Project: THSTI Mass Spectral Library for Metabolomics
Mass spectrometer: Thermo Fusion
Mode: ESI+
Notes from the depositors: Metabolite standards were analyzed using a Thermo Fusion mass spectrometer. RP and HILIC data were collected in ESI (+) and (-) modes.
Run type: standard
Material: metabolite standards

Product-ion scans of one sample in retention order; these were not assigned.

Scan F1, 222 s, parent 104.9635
mz               INTENSITY [%]
103.0551         7
95.0499          23
94.0381          6
93.0371          6
91.0576          100
90.9483          8
90.0679          7
86.9934          22
79.0351          6
66.0262          7

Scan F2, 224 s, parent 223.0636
mz               INTENSITY [%]
209.0120         100
149.0246         60
90.9870          46
57.0501          51
55.9367          47

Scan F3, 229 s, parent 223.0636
mz               INTENSITY [%]
209.0129         19
193.3592         9
173.5215         100
146.2610         8
136.3486         8
90.2466          10
75.3604          8

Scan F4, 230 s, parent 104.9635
mz               INTENSITY [%]
96.9960          18
95.0499          8
95.0168          25
93.0374          7
91.0576          100
90.9485          19
81.0010          19
77.0142          4
53.9542          3

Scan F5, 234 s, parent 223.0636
mz               INTENSITY [%]
209.0131         100
118.9688         59
93.0948          70
82.8899          55
71.9438          82

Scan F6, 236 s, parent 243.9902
mz               INTENSITY [%]
188.0017         15
184.0465         8
174.0621         4
169.9900         100
166.0367         4
156.0516         9
139.9417         4
116.8803         4

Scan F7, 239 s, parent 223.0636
mz               INTENSITY [%]
209.0132         100
204.9776         46
202.8142         39
104.8635         48
104.1099         49
91.9564          45

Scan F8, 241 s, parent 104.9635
mz               INTENSITY [%]
96.9960          16
95.0498          10
95.0167          17
93.0373          4
91.0576          100
90.9485          5
81.0010          13

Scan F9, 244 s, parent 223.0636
mz               INTENSITY [%]
209.0125         18
173.5258         100
144.3714         11
82.8189          10
80.4479          10
66.9482          10
53.4745          12
51.4995          14

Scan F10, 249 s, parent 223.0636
mz               INTENSITY [%]
209.0127         100
185.1936         65
135.9284         67
112.0069         56

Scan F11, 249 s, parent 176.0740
mz               INTENSITY [%]
150.1593         9
117.9802         13
116.9729         60
87.0269          16
84.9605          100
84.0813          13
69.9048          7

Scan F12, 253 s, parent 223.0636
mz               INTENSITY [%]
183.6820         18
177.2817         17
173.5256         100
150.2901         17
146.7506         20
144.3743         18
136.3760         18
90.4144          17
78.8935          17
76.3601          17

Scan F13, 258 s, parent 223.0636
mz               INTENSITY [%]
219.7179         10
209.0128         10
173.5260         100
173.5169         35
162.6183         10
88.1893          10
86.9445          9
62.1241          9
59.1860          9
55.6677          11

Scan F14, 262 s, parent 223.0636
mz               INTENSITY [%]
210.7373         9
179.3715         8
173.5253         100
160.9008         8
159.6300         10
92.4848          7
88.6852          8
63.9295          9
61.8373          7
51.5470          7

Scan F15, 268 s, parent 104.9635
mz               INTENSITY [%]
96.9955          18
95.0496          3
95.0168          15
93.0375          11
91.0577          100
90.9484          5
81.0011          21
75.9794          3

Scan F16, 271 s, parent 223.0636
mz               INTENSITY [%]
209.0132         100
167.8275         78
166.0999         68
127.9277         76
61.0157          62

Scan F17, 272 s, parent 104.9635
mz               INTENSITY [%]
96.9961          17
95.0499          5
95.0161          23
93.0374          6
91.0582          100
90.9484          13
82.1099          3
81.0010          13
79.0217          4

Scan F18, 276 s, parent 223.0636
mz               INTENSITY [%]
209.0126         100
124.0042         68
102.8569         61
93.0536          71

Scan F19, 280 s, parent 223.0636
mz               INTENSITY [%]
173.5210         100
149.0240         12
127.6871         10
121.4011         12
108.8148         10
89.8392          11
82.8351          10
60.2750          10
57.7478          11
50.9170          10

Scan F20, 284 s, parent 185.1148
mz               INTENSITY [%]
129.0185         24
116.9728         100
71.8836          23
56.9855          25

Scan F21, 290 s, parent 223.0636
mz               INTENSITY [%]
187.9277         100
131.0703         96
94.9511          93
51.9731          90

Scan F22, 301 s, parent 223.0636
mz               INTENSITY [%]
209.0126         81
162.7972         94
160.1625         100
153.9716         75
121.1031         83
76.9632          90

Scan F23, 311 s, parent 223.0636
mz               INTENSITY [%]
194.0869         11
183.8598         11
173.5280         77
173.5184         100
151.7946         12
113.8413         15
104.3612         12
91.5802          10
71.6646          10
60.4669          11

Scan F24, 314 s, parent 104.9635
mz               INTENSITY [%]
96.9960          18
95.0498          5
95.0161          23
93.0372          7
91.0581          100
90.9482          5
81.0009          15

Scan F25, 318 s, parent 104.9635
mz               INTENSITY [%]
96.9959          23
95.0498          8
95.0162          32
93.0373          8
91.0582          100
90.9483          8
89.0628          5
81.0009          17
79.0217          5

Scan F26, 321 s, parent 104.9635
mz               INTENSITY [%]
96.9960          19
95.0499          8
95.0161          26
93.0374          15
91.0576          100
91.0168          4
90.9485          5
81.9381          3
81.0009          16
70.0252          4

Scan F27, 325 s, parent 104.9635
mz               INTENSITY [%]
96.9960          16
95.0497          6
95.0168          19
93.0373          6
91.0576          100
90.9485          3
81.0011          16
79.0217          3

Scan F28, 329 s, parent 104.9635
mz               INTENSITY [%]
96.9960          21
96.9275          4
95.8866          4
95.0500          5
95.0167          27
93.0374          6
91.0576          100
81.0010          20
59.9441          4

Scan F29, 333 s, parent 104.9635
mz               INTENSITY [%]
96.9958          11
95.0498          8
95.0168          18
93.0372          4
91.0582          100
90.9484          4
81.0009          15
79.0216          3

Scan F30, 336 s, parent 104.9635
mz               INTENSITY [%]
96.9959          21
95.0499          13
95.0167          21
93.0372          6
91.0576          100
81.0009          15
65.0923          3

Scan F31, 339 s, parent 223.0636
mz               INTENSITY [%]
161.9147         100
119.8802         88
97.1133          87
75.0272          88

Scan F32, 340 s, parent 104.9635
mz               INTENSITY [%]
96.9959          9
95.0498          9
95.0167          21
93.0374          9
91.0582          100
90.9485          5
81.0010          20
79.0215          5

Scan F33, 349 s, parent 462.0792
mz               INTENSITY [%]
416.0627         21
415.0553         35
399.0870         20
383.1089         21
300.0254         100
282.0146         71
273.0529         16
255.0401         86
237.0302         24
237.0091         17

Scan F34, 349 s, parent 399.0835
mz               INTENSITY [%]
399.0869         7
312.2679         5
309.6811         4
273.0525         15
255.0401         100
237.0311         13
171.8287         4
94.9406          4
69.9162          4
54.8963          4

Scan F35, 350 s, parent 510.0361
mz               INTENSITY [%]
450.0731         74
432.0623         100
349.8927         19
349.0145         20
308.8178         16
137.9146         15

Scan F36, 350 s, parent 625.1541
mz               INTENSITY [%]
417.0966         14
399.0837         100
385.2484         7
283.0369         12
265.0246         52
258.1515         7
255.0403         52
243.9539         7
208.7566         7
114.0596         7

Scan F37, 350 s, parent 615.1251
mz               INTENSITY [%]
417.0939         23
400.0885         6
399.0839         100
273.0527         8
273.0066         13
255.0401         30
237.0315         8

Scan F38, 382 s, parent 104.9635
mz               INTENSITY [%]
103.0549         6
96.9960          26
95.0162          31
93.0373          8
91.0576          100
81.0010          18
65.9314          4

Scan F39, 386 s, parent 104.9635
mz               INTENSITY [%]
96.9959          20
95.0498          6
95.0167          29
93.0374          10
91.1196          5
91.0582          100
81.8772          5
81.0008          9
54.0507          4

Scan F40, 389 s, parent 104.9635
mz               INTENSITY [%]
96.9958          9
95.0498          9
95.0168          21
95.0137          5
93.0372          16
91.0576          100
81.0008          9
62.0080          6

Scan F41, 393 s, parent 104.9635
mz               INTENSITY [%]
96.9960          25
95.0497          7
95.0161          33
93.0373          9
91.0576          100
90.9482          6
81.0008          14

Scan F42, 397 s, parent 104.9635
mz               INTENSITY [%]
96.9960          21
95.0498          6
95.0168          21
93.0374          9
91.0582          100
88.0783          4
81.0009          21

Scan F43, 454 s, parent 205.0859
mz               INTENSITY [%]
139.8259         40
128.0619         41
84.9604          100
64.0613          46

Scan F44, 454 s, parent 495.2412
mz               INTENSITY [%]
495.2452         27
437.2385         9
214.5119         6
175.2542         6
173.5249         100
173.5159         14
76.1707          6
60.1047          6
52.0933          6
51.2748          6

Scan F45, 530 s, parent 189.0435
mz               INTENSITY [%]
112.8908         6
110.0615         5
106.9488         6
84.9605          100

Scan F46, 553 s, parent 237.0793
mz               INTENSITY [%]
223.0656         100
128.0441         26
107.0530         29
97.0849          23
93.9039          23
84.9602          41

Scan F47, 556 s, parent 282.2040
mz               INTENSITY [%]
251.1822         3
250.1778         100
134.0977         16

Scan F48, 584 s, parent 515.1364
mz               INTENSITY [%]
291.0345         17
279.0337         19
263.0384         25
261.0223         16
249.0225         25
225.0219         29
218.9498         15
207.0105         100
132.9591         18
119.0863         25

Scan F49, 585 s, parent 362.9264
mz               INTENSITY [%]
308.0313         6
289.4875         7
173.5262         93
173.5165         42
101.7352         6
98.8223          6
95.2397          6
90.9769          100
88.1244          7
59.3334          6

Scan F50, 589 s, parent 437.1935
mz               INTENSITY [%]
437.1975         100
419.3109         2
383.1481         2
355.3149         2
321.2435         2
303.1203         13
211.1914         2
94.0368          2
90.9773          3
87.9450          2

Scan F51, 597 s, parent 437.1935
mz               INTENSITY [%]
437.1975         100
384.4428         2
303.1231         11
90.9774          3
89.8925          2
86.0278          2
77.9264          2

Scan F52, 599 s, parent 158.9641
mz               INTENSITY [%]
117.0410         7
102.9715         11
84.9607          100

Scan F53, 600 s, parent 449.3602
mz               INTENSITY [%]
449.3607         100
340.3590         8
323.1620         36
309.2743         9
309.2060         34
269.7313         9
189.9512         8
127.8592         9
90.9773          13
72.0350          8

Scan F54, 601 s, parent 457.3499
mz               INTENSITY [%]
457.3505         100
443.3750         3
425.6877         3
403.8602         3
391.7809         3
176.9117         3
90.9773          4

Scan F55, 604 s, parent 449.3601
mz               INTENSITY [%]
449.3610         100
363.8546         7
342.1711         8
309.2055         34
139.1495         6
90.9775          32
60.9482          6
59.9809          7

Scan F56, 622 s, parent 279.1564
mz               INTENSITY [%]
232.9298         5
219.0572         62
204.9350         9
201.0481         15
186.9238         5
176.9399         15
158.9278         17
149.0235         100
84.9600          24
80.9487          10

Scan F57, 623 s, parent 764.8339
mz               INTENSITY [%]
484.6720         4
403.3810         5
288.9224         100
263.7498         5
226.9531         6
220.9348         38
164.1836         4
158.9651         8
90.9775          17
83.9248          5

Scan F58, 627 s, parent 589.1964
mz               INTENSITY [%]
589.1965         100
492.3085         4
391.3194         4
220.9364         4
194.9975         4
159.8575         4
94.0674          4
90.9774          15
78.9958          4

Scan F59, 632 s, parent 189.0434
mz               INTENSITY [%]
164.8680         5
102.9711         5
100.0469         5
96.0717          4
84.9600          100
79.9287          6
66.0228          6

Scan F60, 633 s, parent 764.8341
mz               INTENSITY [%]
580.1304         4
560.0381         3
322.0515         3
288.9221         100
226.9529         4
220.9349         40
201.8145         4
158.9653         12
90.9774          20
89.9747          3

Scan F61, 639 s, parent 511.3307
mz               INTENSITY [%]
361.1894         5
357.1959         7
343.1794         100
325.1689         22
221.0333         27
220.9342         4
217.0382         9
203.0227         97
185.0122         36
90.9770          15

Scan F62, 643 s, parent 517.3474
mz               INTENSITY [%]
485.5409         5
450.3664         14
449.3602         100
408.9893         4
309.2052         6
224.9431         4
158.9650         4
97.0840          4
92.0485          4
90.9775          16

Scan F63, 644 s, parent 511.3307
mz               INTENSITY [%]
361.1904         9
357.1949         7
344.1828         6
343.1793         85
325.1691         22
221.0335         32
217.0387         9
203.0228         100
185.0123         30
90.9768          5

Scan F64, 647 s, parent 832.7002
mz               INTENSITY [%]
406.3297         60
361.3268         8
360.3239         100
288.9224         24
220.9345         7
90.9766          5

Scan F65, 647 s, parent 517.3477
mz               INTENSITY [%]
450.3667         7
449.3604         100
411.3476         3
309.2052         8
205.9480         3
158.9648         4
149.8715         3
90.9774          14

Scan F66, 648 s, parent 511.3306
mz               INTENSITY [%]
361.1904         8
357.1958         4
344.1824         7
343.1795         78
325.1688         23
221.0334         29
217.0384         8
203.0229         100
185.0123         32
90.9769          6

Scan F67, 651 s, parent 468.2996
mz               INTENSITY [%]
422.2972         9
420.9337         5
395.3053         6
394.2997         100
377.2948         4
376.2898         48
266.1751         4
189.9307         4
146.0369         4
126.8299         4

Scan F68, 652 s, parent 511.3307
mz               INTENSITY [%]
361.1901         10
357.1954         4
344.1833         9
343.1795         87
325.1700         19
221.0335         31
217.0387         4
203.0229         100
185.0123         33
90.9768          7

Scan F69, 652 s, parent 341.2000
mz               INTENSITY [%]
313.2050         100
295.1968         12
276.2375         11
160.0475         9
115.8433         9
90.9772          34
80.9484          10
51.9168          8

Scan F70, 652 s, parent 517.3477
mz               INTENSITY [%]
450.3681         10
449.3604         100
442.9290         5
384.1296         6
309.2058         9
149.8157         5
110.1087         5
90.9772          10
65.9969          5
52.0140          5

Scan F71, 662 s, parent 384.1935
mz               INTENSITY [%]
257.8119         55
149.1338         45
137.1590         49
111.1177         53
97.1018          100
95.0861          61
81.0704          43

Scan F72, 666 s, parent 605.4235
mz               INTENSITY [%]
605.4244         100
598.9041         1
357.1483         2
344.1331         1
343.1332         2
334.3329         1
233.7461         1
207.9614         1
90.9770          2
65.0017          1

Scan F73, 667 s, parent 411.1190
mz               INTENSITY [%]
368.3053         9
343.1316         100
254.8612         10
246.2902         9
222.0433         9
186.0593         9
90.9772          20
80.9484          12
50.0398          9

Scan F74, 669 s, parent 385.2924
mz               INTENSITY [%]
385.2926         100
235.0492         22
231.0563         7
218.0428         2
217.0385         65
203.0237         6
199.0280         13
185.0139         9

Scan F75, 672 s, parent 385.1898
mz               INTENSITY [%]
281.1288         3
235.0491         22
217.0386         100
203.0243         5
199.0295         14
185.0138         12
174.2259         3
159.0338         3
97.1018          4

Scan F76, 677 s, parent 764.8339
mz               INTENSITY [%]
621.5159         4
617.1203         4
415.8093         4
288.9222         100
264.9806         4
263.1813         4
226.9531         6
220.9344         39
158.9648         8
90.9774          18

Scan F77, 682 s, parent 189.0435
mz               INTENSITY [%]
105.8535         5
102.9709         19
100.1361         5
92.9504          8
84.9600          100

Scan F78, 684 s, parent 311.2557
mz               INTENSITY [%]
311.2586         26
209.1185         21
187.0785         13
180.9093         13
161.0964         100
135.0451         57
125.8825         13
73.0866          11
72.9260          13

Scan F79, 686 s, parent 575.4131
mz               INTENSITY [%]
575.4136         100
494.2566         1
353.6551         1
293.1439         1
115.9268         1
90.9775          1
69.9727          1
63.9344          3

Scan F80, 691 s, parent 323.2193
mz               INTENSITY [%]
218.9057         100
126.8477         38
90.0439          55
89.9493          42
84.0782          39

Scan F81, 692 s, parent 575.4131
mz               INTENSITY [%]
575.4138         100
399.8391         1
370.9180         1
358.7429         1
293.1428         1
291.7625         1
220.9359         1
90.9771          1
63.9343          2
57.0431          1

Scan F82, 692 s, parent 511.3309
mz               INTENSITY [%]
384.1189         7
361.1919         11
343.1797         100
325.1711         28
221.0344         22
220.9368         7
217.0408         7
203.0229         94
185.0136         30
90.9775          25

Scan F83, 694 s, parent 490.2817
mz               INTENSITY [%]
360.3258         42
329.1659         30
325.2437         29
291.3544         33
290.9547         29
220.8790         28
110.1248         28
96.1291          31
90.9773          100

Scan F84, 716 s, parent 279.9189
mz               INTENSITY [%]
220.0619         5
219.0574         51
203.9040         5
201.0479         7
158.9287         5
149.0236         100
84.9605          21
84.9579          5
82.9457          6
80.9484          9

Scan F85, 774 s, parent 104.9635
mz               INTENSITY [%]
96.9960          23
95.0498          10
95.0162          35
93.0373          10
91.0582          100
90.9486          27
81.0007          8
78.0129          5
75.9495          7

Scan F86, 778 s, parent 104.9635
mz               INTENSITY [%]
101.0101         4
96.9961          24
95.0499          5
95.0167          24
93.0373          5
91.0577          100
90.9486          21
82.0094          4
81.0009          8
74.0060          4

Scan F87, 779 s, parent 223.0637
mz               INTENSITY [%]
196.9083         73
191.0873         77
188.8835         69
161.0981         68
131.9877         100
119.9514         77
90.9480          68

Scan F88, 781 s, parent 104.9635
mz               INTENSITY [%]
96.9961          22
95.0496          11
95.0168          19
93.0374          7
91.0582          100
90.9479          30
81.0010          18
65.0432          4

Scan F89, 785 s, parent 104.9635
mz               INTENSITY [%]
96.9960          20
95.0167          25
93.0372          14
91.0576          100
90.9485          29
81.0010          18
79.0215          4
51.9158          4

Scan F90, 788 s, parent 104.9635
mz               INTENSITY [%]
96.9960          24
95.0497          6
95.0161          27
93.0374          7
92.8925          4
91.0576          100
90.9485          17
81.0009          8

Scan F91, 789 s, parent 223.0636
mz               INTENSITY [%]
179.9994         91
91.9562          100
90.9485          73
85.9221          68
85.0350          89

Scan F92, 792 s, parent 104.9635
mz               INTENSITY [%]
96.9961          28
96.9924          5
95.8551          4
95.0498          7
95.0167          23
93.0376          17
91.0582          100
90.9485          23
81.0010          17
79.0549          5

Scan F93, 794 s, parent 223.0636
mz               INTENSITY [%]
209.0126         100
196.1154         67
169.9344         61
131.9875         88
105.0445         57
102.9375         73
91.9563          92
90.9483          86
59.0703          61
55.9577          75

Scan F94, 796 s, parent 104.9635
mz               INTENSITY [%]
96.9960          18
95.0496          4
95.0167          24
93.0373          6
91.0576          100
90.9485          21
81.0010          15
60.0258          3

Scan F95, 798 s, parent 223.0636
mz               INTENSITY [%]
158.1850         62
131.9877         100
93.9483          54
57.9477          51

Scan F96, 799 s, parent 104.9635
mz               INTENSITY [%]
96.9958          12
95.0499          5
95.0167          23
93.0373          6
91.0576          100
90.9485          20
85.1009          3
81.0010          15
71.9733          4

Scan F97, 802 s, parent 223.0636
mz               INTENSITY [%]
209.0132         74
131.9879         100
112.0871         57
91.9563          75
57.0709          58

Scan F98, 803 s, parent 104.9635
mz               INTENSITY [%]
96.9960          21
95.0500          13
95.0468          4
95.0167          19
93.0374          5
91.0582          100
90.9486          24
81.0011          19
58.9966          4

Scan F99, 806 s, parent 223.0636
mz               INTENSITY [%]
173.5279         85
173.5184         100
135.5749         19
131.9876         17
131.6038         17
103.7261         18
96.3128          16
94.8559          18
75.3372          17
66.3369          17

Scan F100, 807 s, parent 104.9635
mz               INTENSITY [%]
96.9960          18
95.0499          11
95.0167          20
93.0373          6
91.0582          100
90.9480          25
81.0010          15
80.0059          3

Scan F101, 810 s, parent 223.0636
mz               INTENSITY [%]
131.9874         100
91.9562          69
90.9485          62
66.9296          56
55.9806          57

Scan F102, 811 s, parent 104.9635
mz               INTENSITY [%]
103.0550         4
96.9960          20
95.0498          11
95.0167          16
93.0374          5
91.0576          100
90.9485          22
81.0010          14
79.0216          4

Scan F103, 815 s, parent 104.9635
mz               INTENSITY [%]
96.9958          10
95.0497          7
95.0163          22
93.0373          6
91.0582          100
90.9485          20
86.1194          3
81.0010          17
79.0215          4
57.9661          3

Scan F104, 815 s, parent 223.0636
mz               INTENSITY [%]
209.0131         100
198.0023         60
157.8793         61
149.0241         60
131.9876         73
100.1031         58

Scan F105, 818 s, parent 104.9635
mz               INTENSITY [%]
96.9960          17
95.0500          7
95.0162          26
93.0371          5
91.0582          100
90.9485          27
81.0010          14

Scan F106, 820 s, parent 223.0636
mz               INTENSITY [%]
209.0134         18
173.5290         26
173.5197         100
101.5897         10
81.7445          10
72.9426          9
67.6232          9
64.1786          10
58.6758          9
52.9786          10

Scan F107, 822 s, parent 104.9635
mz               INTENSITY [%]
96.9960          18
95.0500          5
95.0163          24
91.0582          100
90.9485          27
81.0010          17
80.9566          4
74.0977          3

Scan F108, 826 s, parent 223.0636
mz               INTENSITY [%]
209.0135         100
131.9875         73
118.9438         52
64.0720          67

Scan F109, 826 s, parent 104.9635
mz               INTENSITY [%]
103.0550         4
96.9960          19
95.0498          7
95.0166          16
93.0373          6
91.0576          100
90.9480          25
81.0009          13

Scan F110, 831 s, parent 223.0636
mz               INTENSITY [%]
173.5223         100
140.8693         24
134.7922         25
131.9877         24
91.9564          39
84.7217          22
83.6760          23
52.8529          23

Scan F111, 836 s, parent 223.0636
mz               INTENSITY [%]
209.0130         40
186.9916         21
173.5240         100
169.9334         24
110.6884         22
102.3752         22
91.1642          20
87.3498          23
80.3040          21
69.3365          22

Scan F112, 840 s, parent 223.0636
mz               INTENSITY [%]
190.0992         53
172.0734         46
131.9876         100
57.0347          50
